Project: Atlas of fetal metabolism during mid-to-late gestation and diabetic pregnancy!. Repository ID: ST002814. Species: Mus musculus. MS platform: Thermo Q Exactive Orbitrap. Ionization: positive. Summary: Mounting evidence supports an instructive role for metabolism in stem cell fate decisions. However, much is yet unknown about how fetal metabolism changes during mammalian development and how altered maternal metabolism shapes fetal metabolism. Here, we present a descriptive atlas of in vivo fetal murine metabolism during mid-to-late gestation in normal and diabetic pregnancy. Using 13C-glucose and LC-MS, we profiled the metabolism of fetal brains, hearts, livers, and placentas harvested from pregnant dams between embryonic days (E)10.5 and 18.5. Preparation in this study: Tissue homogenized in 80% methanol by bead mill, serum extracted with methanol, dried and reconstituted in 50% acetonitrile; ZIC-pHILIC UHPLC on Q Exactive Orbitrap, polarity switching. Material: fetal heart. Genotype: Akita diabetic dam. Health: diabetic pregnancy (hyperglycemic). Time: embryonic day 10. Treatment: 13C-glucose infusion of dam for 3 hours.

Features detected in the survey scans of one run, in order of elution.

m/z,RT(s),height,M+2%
179.0921,245,2.7e4,-
472.1827,245,2.6e4,-
293.0477,245,2.3e4,-
212.0553,245,2.2e4,-
207.1136,245,2.1e4,-
303.1430,245,2.1e4,-
91.0544,245,2.0e4,-
259.0697,245,1.9e4,-
107.0498,245,1.9e4,-
414.2147,245,1.7e4,-
207.0403,245,1.5e4,-
158.0969,245,1.4e4,-
216.1238,249,1.3e5,-
166.0281,249,9.6e4,-
166.1078,249,8.4e4,-
166.1163,249,7.5e4,-
476.2305,249,6.6e4,-
276.1449,249,6.5e4,-
205.0481,249,6.4e4,-
333.1334,249,5.7e4,-
445.2242,249,5.3e4,-
406.1345,249,4.9e4,-
166.1010,249,4.0e4,-
137.1239,249,4.0e4,-
311.1517,249,3.7e4,-
445.1658,249,3.7e4,-
506.2372,249,3.4e4,-
400.1620,249,3.3e4,-
329.0853,249,3.1e4,-
143.1185,249,2.8e4,-
236.1247,249,2.8e4,-
402.1417,249,2.6e4,-
131.0709,249,2.6e4,-
263.1110,249,2.6e4,-
336.1931,249,2.3e4,-
327.1818,249,1.9e4,-
383.2071,249,1.7e4,-
298.1677,252,3.2e5,13
281.1412,252,2.8e5,-
159.0633,252,2.2e5,-
446.2202,252,2.0e5,-
258.0818,252,1.6e5,-
114.0557,252,1.5e5,-
302.1606,252,1.1e5,-
303.1225,252,7.7e4,-
280.1448,252,6.6e4,-
297.1716,252,6.2e4,-
384.2043,252,5.5e4,-
287.1221,252,4.6e4,-
257.0857,252,4.0e4,-
166.0558,252,4.0e4,-
166.0506,252,3.9e4,-
88.0546,252,3.8e4,-
409.1998,252,3.7e4,-
118.0658,252,3.7e4,-
71.0501,252,3.5e4,-
259.0968,252,2.9e4,-
450.1916,252,2.1e4,-
246.1456,252,1.8e4,-
112.0764,252,1.5e4,-
302.1258,255,1.7e5,-
254.1412,255,1.6e5,-
252.1256,255,1.5e5,-
89.0799,255,1.5e5,-
166.0734,255,1.2e5,-
101.0605,255,1.1e5,-
237.1147,255,5.0e4,-
253.1449,255,4.0e4,-
163.1074,255,3.8e4,-
83.0501,255,3.3e4,-
151.0800,255,3.3e4,-
88.0674,255,3.1e4,-
263.0372,255,2.1e4,-
208.0993,255,2.1e4,-
156.0297,255,2.0e4,-
316.1376,255,1.8e4,-
227.1396,258,6.5e4,-
129.1030,258,5.3e4,-
137.0868,258,3.9e4,-
255.1355,258,2.2e4,-
330.0606,258,2.1e4,-
201.1239,258,1.8e4,-
183.0772,258,1.7e4,-
171.1003,258,1.6e4,-
261.1088,258,1.5e4,-
164.0381,261,1.2e5,-
251.1296,261,3.5e4,-
195.0886,261,3.3e4,-
350.1455,261,3.1e4,-
438.1660,261,2.1e4,-
348.2391,261,2.0e4,-
168.0695,261,1.5e4,-
268.1761,264,3.0e5,-
200.1765,264,2.1e5,-
132.1201,264,1.9e5,-
412.2358,264,1.8e5,-
217.1189,264,1.6e5,-
505.2344,264,1.2e5,-
212.0856,264,6.6e4,-
85.0285,264,5.8e4,-
487.2234,264,5.2e4,-
411.2394,264,4.8e4,-
253.1297,264,4.5e4,-
368.2096,264,4.2e4,-
236.0737,264,3.1e4,-
256.0974,264,2.9e4,-
366.1938,264,2.8e4,-
440.0642,264,2.4e4,-
212.0528,264,2.4e4,-
264.1812,264,2.1e4,-
356.1554,264,1.8e4,-
434.2160,264,1.8e4,-
264.1448,264,1.8e4,-
331.2236,264,1.6e4,-
262.1656,267,2.4e5,-
132.0982,267,1.7e5,-
132.0809,267,9.1e4,-
573.1755,267,8.2e4,-
120.1025,267,7.7e4,-
132.1130,267,7.2e4,-
372.1499,267,6.2e4,-
212.1310,267,5.8e4,-
384.0688,267,5.5e4,-
293.1347,267,5.4e4,-
316.1527,267,5.1e4,-
203.1034,267,4.8e4,-
117.1393,267,4.7e4,-
442.2463,267,3.8e4,-
234.0414,267,2.7e4,-
345.0878,267,2.7e4,-
595.1569,267,2.0e4,-
175.0023,267,2.0e4,-
365.0966,267,1.8e4,-
197.1139,270,2.8e5,-
132.1076,270,2.1e5,-
204.0440,270,1.2e5,-
132.1090,270,8.4e4,-
204.1078,270,7.1e4,-
159.0283,270,6.4e4,-
132.0943,270,5.4e4,-
420.1809,270,4.5e4,-
173.1290,270,4.4e4,-
382.2013,270,4.2e4,-
126.0781,270,3.6e4,-
261.1216,270,3.5e4,-
674.2923,270,3.2e4,-
391.1576,270,2.6e4,-
135.0672,270,1.9e4,-
204.1158,274,2.7e5,-
134.1066,274,1.5e5,-
204.1627,274,1.1e5,-
212.0594,274,1.1e5,-
76.0766,274,9.5e4,-
204.1107,274,9.2e4,-
231.0747,274,7.9e4,-
221.0926,274,7.8e4,-
204.1447,274,7.8e4,-
192.0660,274,7.5e4,-
240.1099,274,7.3e4,-
217.0977,274,5.7e4,-
334.2232,274,5.0e4,-
127.1236,274,4.6e4,-
342.3122,274,4.5e4,-
176.0664,274,4.3e4,-
413.3749,274,2.3e4,-
218.1223,274,2.1e4,-
297.1455,274,2.0e4,-
342.1706,274,1.9e4,-
193.1345,274,1.8e4,-
132.0868,277,2.5e5,-
204.1337,277,2.3e5,-
204.2022,277,1.8e5,-
204.1523,277,1.6e5,-
132.1230,277,1.1e5,-
132.0957,277,8.1e4,-
201.1968,277,7.3e4,-
163.0799,277,4.6e4,-
343.1542,277,3.9e4,-
211.1448,277,2.1e4,-
118.0815,280,3.0e5,-
168.0773,280,2.7e5,-
132.0846,280,2.7e5,-
132.0972,280,2.2e5,-
132.0922,280,1.0e5,-
205.1213,280,9.8e4,-
85.0285,280,9.6e4,-
514.3138,280,4.6e4,-
296.1347,280,4.0e4,-
768.4005,280,3.7e4,-
233.1139,280,3.5e4,-
556.2293,280,3.5e4,-
102.0670,280,3.3e4,-
222.1081,280,3.0e4,-
205.0939,280,2.9e4,-
122.0696,280,2.8e4,-
267.1346,280,2.6e4,-
118.0513,283,2.7e5,-
239.1068,283,1.6e5,-
204.1315,283,1.5e5,-
226.1192,283,1.3e5,-
